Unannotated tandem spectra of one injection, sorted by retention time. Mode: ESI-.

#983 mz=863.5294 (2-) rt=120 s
strong (>30%): 435.0211 702.6982 650.0530 387.0226 475.0333 122.3805 702.5509

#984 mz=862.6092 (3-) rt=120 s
strong (>30%): 215.0317
medium (5-30%): 215.0058 878.5570 379.4073 435.0223 1218.7825 592.1469

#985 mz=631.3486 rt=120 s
strong (>30%): 631.3476 130.0865 347.1748
medium (5-30%): 217.0988 87.0555 370.2335 455.7124 100.0100 129.0671 302.7417 526.4464 300.1970 108.8656

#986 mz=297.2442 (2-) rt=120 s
strong (>30%): 297.2438
medium (5-30%): 217.4133 183.0112
weak (<5%): 256.9846 276.9886 301.7017 253.2166 228.9880 153.4479 60.6321 285.3863 140.3671 116.0703 135.8013 53.1626

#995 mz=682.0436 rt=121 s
strong (>30%): 453.0338 682.0423 213.0141
medium (5-30%): 143.0110 650.0518 229.0099
weak (<5%): 587.8400

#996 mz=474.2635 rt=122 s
strong (>30%): 277.2177
medium (5-30%): 215.1189

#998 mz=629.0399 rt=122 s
strong (>30%): 629.0396
medium (5-30%): 215.0133
weak (<5%): 215.0385 60.9277 60.9247 347.0115 399.2202 336.1068 263.0031 395.7393

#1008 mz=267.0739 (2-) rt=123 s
strong (>30%): 135.0305 267.0740

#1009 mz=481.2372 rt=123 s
strong (>30%): 152.9952
medium (5-30%): 78.9580 253.2176 171.0059
weak (<5%): 461.0000 218.9909

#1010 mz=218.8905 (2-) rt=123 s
strong (>30%): 198.9994 174.9892 178.9920 198.9817 190.9917 170.9868 175.0371
medium (5-30%): 132.9901 60.5743 171.0046 88.0392 56.6011 152.9962 84.2790 166.2403 107.2201

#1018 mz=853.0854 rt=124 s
strong (>30%): 853.0857
medium (5-30%): 311.1701 213.0139 635.9648 70.0958 124.0118

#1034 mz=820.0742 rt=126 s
strong (>30%): 820.0719 60.9212
medium (5-30%): 702.5887 773.4880 225.0135

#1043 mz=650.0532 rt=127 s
strong (>30%): 650.0505 215.2666
medium (5-30%): 213.0143 435.0221 436.0257
weak (<5%): 328.0116 343.9357 307.3656 507.5884 251.7971

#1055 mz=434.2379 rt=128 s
strong (>30%): 434.2377
medium (5-30%): 79.9564 124.0066 106.9799
weak (<5%): 80.9641 227.0481 228.0526 217.0127 258.0804 216.9866 165.0096 327.0047 206.0500 154.0165 414.0199 246.0808

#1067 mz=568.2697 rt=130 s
strong (>30%): 152.9953
medium (5-30%): 78.9580 171.0067

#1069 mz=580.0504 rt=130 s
strong (>30%): 580.0502
medium (5-30%): 367.0348
weak (<5%): 559.0352 560.0433 78.9578 301.7106 491.0494 60.9271 60.9299 213.0132 570.6557 317.9517

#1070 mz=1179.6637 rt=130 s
strong (>30%): 327.2339 705.0826 283.2412 552.3112
medium (5-30%): 88.9665 890.8496 643.4700 314.0027 455.7178

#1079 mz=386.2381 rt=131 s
strong (>30%): 386.2380
medium (5-30%): 79.9564 215.1476 106.9799
weak (<5%): 124.0066 215.1213 80.9643 60.8870 320.2593 367.0201 178.0172

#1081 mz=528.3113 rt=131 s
strong (>30%): 303.2332
medium (5-30%): 242.0807
weak (<5%): 301.7110

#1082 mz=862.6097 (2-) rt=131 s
strong (>30%): 301.7053 701.6039 60.9230 60.9200 213.0135 562.4139 111.6314 137.6560 67.7466 379.2947 233.1140 628.6102 123.6638 62.0605

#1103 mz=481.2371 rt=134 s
strong (>30%): 152.9953
medium (5-30%): 78.9581 171.0057

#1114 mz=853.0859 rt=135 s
strong (>30%): 853.0930
medium (5-30%): 213.0149 294.3534 438.3127 344.0178 196.0029 549.0111 69.9514

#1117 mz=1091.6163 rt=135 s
strong (>30%): 327.2330 283.2443 704.3336 524.2761
medium (5-30%): 140.0118 615.1356 251.1376

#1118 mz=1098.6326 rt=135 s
strong (>30%): 531.3013
medium (5-30%): 704.4164
weak (<5%): 789.9828 120.1451 552.9120 497.6892 924.4575 119.9733

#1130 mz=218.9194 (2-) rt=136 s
strong (>30%): 174.9892 198.9997 198.9824 178.9920 190.9923 175.0372 170.9871 60.5737
medium (5-30%): 160.8420 199.0181 62.5880 62.9738 88.8054 55.5700 51.6525 135.0245 186.8944 69.9179

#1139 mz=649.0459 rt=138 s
strong (>30%): 649.0461
medium (5-30%): 435.0233 218.2751
weak (<5%): 347.0127 580.0515 629.0459 367.0196 213.0146 387.0236 200.8825 436.0323 98.1349

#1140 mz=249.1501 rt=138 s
strong (>30%): 249.1499 205.1597
weak (<5%): 228.9889

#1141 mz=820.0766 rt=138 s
strong (>30%): 820.0753 60.9263
medium (5-30%): 701.4181 773.5810 60.9234

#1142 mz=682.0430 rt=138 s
strong (>30%): 453.0336 682.0438 213.0138
medium (5-30%): 143.0103 60.9213 650.0576 239.0107
weak (<5%): 124.1405 218.9259 112.9840 649.0465 179.9648

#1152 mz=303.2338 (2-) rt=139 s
strong (>30%): 303.2337
medium (5-30%): 59.0128 259.2442 216.9887
weak (<5%): 262.9939 282.9792 60.9270 60.9239 254.9870 102.4556 79.9566 205.1946 242.9870 174.7063 50.9505 68.7521 85.6676 177.7473

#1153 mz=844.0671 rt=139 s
strong (>30%): 216.8677 216.8412
medium (5-30%): 386.1955 621.6045 633.6113 743.7947 844.0615 200.1054 557.1816 448.0540

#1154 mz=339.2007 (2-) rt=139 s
strong (>30%): 339.2005
weak (<5%): 183.0118 216.8364 197.0273 318.9822 198.0356 290.9868 216.8631 301.6593 298.9939 60.6674 278.9863 184.0196 100.1483 52.6479 109.3678 51.8064 87.4664

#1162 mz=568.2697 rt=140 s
strong (>30%): 152.9953
medium (5-30%): 78.9581
weak (<5%): 171.0067

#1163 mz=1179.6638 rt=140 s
strong (>30%): 215.1761 215.1493 327.2342
medium (5-30%): 552.3152 283.2434 1134.1019 374.3418 499.0663 932.4766 1100.8483 184.0877

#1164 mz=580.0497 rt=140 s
strong (>30%): 580.0501
medium (5-30%): 367.0355 215.1677
weak (<5%): 215.1311 559.0323 301.7040 560.0433 215.1976 215.1042 78.9579 60.9301 60.9271 190.8702 124.0072

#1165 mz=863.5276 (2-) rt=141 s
strong (>30%): 435.0190 219.0022 650.0510 580.0415 1554.9291
medium (5-30%): 1095.6195 367.0175 704.4401 649.0490 249.0894 644.6066 464.1197 322.0899 142.6778

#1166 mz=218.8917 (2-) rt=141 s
strong (>30%): 174.9894 178.9927 199.0005 198.9819 190.9925 175.0373 170.9870
medium (5-30%): 60.5751 135.0245 171.0042 132.9892 152.6899 115.2768 163.2588 57.1944 154.9913 179.0099 88.0390

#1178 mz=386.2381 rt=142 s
strong (>30%): 386.2379
medium (5-30%): 79.9563
weak (<5%): 106.9800 124.0064 131.0820 80.9642 173.0927 187.1518 288.1282

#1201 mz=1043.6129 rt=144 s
strong (>30%): 215.2601 327.2331
medium (5-30%): 283.2433 524.2769 214.0495 196.0362 329.8772 494.0587 521.3635 227.1100 948.5823 377.0306 177.9532

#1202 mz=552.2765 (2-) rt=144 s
strong (>30%): 327.2337 283.2436 78.9580 224.0698
medium (5-30%): 215.2691 215.2425 242.0795 168.0427 59.0129 229.1965 152.9958 60.8499 301.7049 177.1648 249.1859
weak (<5%): 64.9020 117.0705 163.9008

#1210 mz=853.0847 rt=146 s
strong (>30%): 853.0896 60.9273
medium (5-30%): 704.3372 213.0143 220.2485 305.9365 669.6728 598.8296 587.4047 696.0305

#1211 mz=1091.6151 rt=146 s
strong (>30%): 327.2346 283.2467 418.9611 721.9978 529.1487 425.0331 552.4101

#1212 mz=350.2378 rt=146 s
strong (>30%): 350.2377
medium (5-30%): 215.0259 79.9563
weak (<5%): 94.9799 80.9639 60.9293 215.0509 301.7043 78.9845 96.9590 195.9529

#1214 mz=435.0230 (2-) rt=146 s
strong (>30%): 435.0232
weak (<5%): 215.9123 415.0161 327.0059 347.0101 152.9951 215.9374 395.0111 60.7438 79.9565 253.2171 288.6521 307.0031 124.0065 113.1253 79.9073 118.1508 96.8724

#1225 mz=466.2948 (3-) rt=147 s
strong (>30%): 241.2176
medium (5-30%): 215.8155 466.2933 429.9977

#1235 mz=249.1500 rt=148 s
strong (>30%): 249.1499 205.1596
weak (<5%): 228.9881

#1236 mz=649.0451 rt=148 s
strong (>30%): 649.0455
medium (5-30%): 435.0225
weak (<5%): 60.9244 347.0124 629.0389 301.7081 200.8811 367.0197 213.0143 78.9579 387.0233 580.0456 88.0396 186.8653 390.3568

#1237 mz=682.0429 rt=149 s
strong (>30%): 453.0339 682.0428 213.0143
medium (5-30%): 143.0109 60.9263 650.0483 239.0117
weak (<5%): 229.0088

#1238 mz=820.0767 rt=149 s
strong (>30%): 820.0753 702.1240
medium (5-30%): 60.9232 702.2518 60.9204 82.1068 144.1045

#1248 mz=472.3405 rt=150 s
strong (>30%): 160.1086 472.3401 147.0768 202.1193 115.0505
medium (5-30%): 228.0992 216.8647 73.0399 142.0983 246.1095 186.0887 184.1092 116.0347 204.1000 129.0664
weak (<5%): 127.0506 98.0238

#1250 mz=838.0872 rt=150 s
strong (>30%): 838.0826 701.8290 60.9238 60.9204
medium (5-30%): 123.8668 192.1565 165.1169 123.0271 296.1071 81.0240 128.9375

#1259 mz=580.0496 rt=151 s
strong (>30%): 580.0503
medium (5-30%): 367.0352
weak (<5%): 560.0426 559.0364 491.0460 465.7444 292.7418 124.0059 166.8145

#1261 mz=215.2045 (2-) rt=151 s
strong (>30%): 125.8725 194.9870 166.9922 219.0886 157.8624 182.8591
medium (5-30%): 128.9947 197.1177 195.0064 159.0417 153.1279 171.1026 116.9950 60.5716 167.0083 167.3947 127.1997 64.7917

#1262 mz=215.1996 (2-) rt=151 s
strong (>30%): 125.8727 194.9873 166.9921
medium (5-30%): 219.0723 182.8601 153.1282 159.0424 219.0968 157.8620 128.9950 195.0063 197.1176 171.1016 60.5709 158.2944 201.4237 175.0000 58.3364

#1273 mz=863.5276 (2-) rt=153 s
strong (>30%): 215.3589 215.3853 435.0167
medium (5-30%): 367.0133 237.3911 411.4767 233.7265

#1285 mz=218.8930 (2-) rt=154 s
strong (>30%): 174.9901 198.9997 178.9933 170.9873 198.9825 175.0376 190.9918 154.9917
medium (5-30%): 199.0180 150.5603 60.9250 82.4583 60.9281 100.3811 138.3706 132.9908 56.1499 168.6059

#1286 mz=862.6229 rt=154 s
strong (>30%): 60.9222 701.4940 213.0142 435.0258 237.0271

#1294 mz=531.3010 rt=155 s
strong (>30%): 531.3007
medium (5-30%): 96.9590
weak (<5%): 301.7051 175.1662 211.2102 60.0140 443.2764

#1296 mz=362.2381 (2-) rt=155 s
strong (>30%): 362.2379
medium (5-30%): 79.9563 217.4935
weak (<5%): 80.9642 302.9876 322.9923 60.6317 343.0105 106.9800 85.0415 58.6533 171.4824 165.3523 58.5645 296.1891 171.4985 128.8247 276.4398

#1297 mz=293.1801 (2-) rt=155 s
strong (>30%): 293.1797 96.9592
weak (<5%): 252.9903 272.9971 218.9835

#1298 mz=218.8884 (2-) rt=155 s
strong (>30%): 174.9900 198.9996 178.9932 190.9915 198.9818 175.0370 170.9872
medium (5-30%): 60.5741 132.9892 160.8412 154.9921 125.3350 135.0242 169.4907 171.0046 65.4861 133.9439 124.4294

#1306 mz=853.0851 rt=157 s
strong (>30%): 215.0303 853.0877
medium (5-30%): 301.7041 213.0150 60.9307 60.9278 700.6533 258.7518

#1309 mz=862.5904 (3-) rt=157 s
strong (>30%): 702.5927 301.7108 629.0508 1759.7622 207.6110 1439.7155 294.9182 670.4613

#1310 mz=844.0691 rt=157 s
strong (>30%): 702.5875 60.9231 60.9202 166.8798

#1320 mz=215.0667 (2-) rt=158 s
strong (>30%): 125.8724 194.9874 166.9921 182.8592 157.8629
medium (5-30%): 60.8906 195.0062 128.9951 153.1279 215.0706 159.0425 197.1174 171.1018 167.0083 116.9945 126.8808

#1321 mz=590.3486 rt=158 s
strong (>30%): 305.2490
medium (5-30%): 152.9949 78.9579 530.3230 58.9905
weak (<5%): 255.7414 129.8846 93.1145

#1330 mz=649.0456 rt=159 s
strong (>30%): 649.0463
medium (5-30%): 435.0230
weak (<5%): 387.0262 213.0146 629.0341 60.9245 367.0202 627.9100 347.0142 60.9276 61.9878 62.9859 409.8057

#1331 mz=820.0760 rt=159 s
strong (>30%): 820.0836
medium (5-30%): 652.9678 163.2121 465.9585 279.0898

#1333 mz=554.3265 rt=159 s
strong (>30%): 329.2490 215.1076
medium (5-30%): 285.2603 78.9581 224.0692 279.2336 215.1340 168.0425 60.8996 242.0802 59.0128

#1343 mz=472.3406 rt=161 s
strong (>30%): 160.1087 472.3393 147.0770 202.1195 115.0505 228.0994
medium (5-30%): 73.0398 216.8931 142.0980 246.1098 186.0881 129.0661 184.1089 204.0987 116.0342 98.0236
weak (<5%): 452.0217 101.0711

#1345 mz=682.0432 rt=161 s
strong (>30%): 453.0341 682.0430 213.0143
medium (5-30%): 143.0113 650.0547 301.7065
weak (<5%): 170.0806 403.0312 229.0098

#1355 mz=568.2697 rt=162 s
strong (>30%): 152.9952
medium (5-30%): 215.1626 78.9580
weak (<5%): 171.0059

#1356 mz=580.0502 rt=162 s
strong (>30%): 580.0498
medium (5-30%): 367.0358
weak (<5%): 559.0378 491.0458 560.0459 355.2676 471.0366 541.9384

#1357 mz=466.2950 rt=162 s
strong (>30%): 241.2173
medium (5-30%): 224.0688 466.2959 429.9977

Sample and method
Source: Danio rerio
Mass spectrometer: Thermo Q Exactive HF-X Orbitrap
Sample: genotype: wild type; method: reversed phase C18, positive/negative switching, lipidomics; time: 4 weeks; material: muscle; chromatography: Reversed phase; ACQUITY UPLC BEH C18 (100 x 2.1mm,1.7um)
Title: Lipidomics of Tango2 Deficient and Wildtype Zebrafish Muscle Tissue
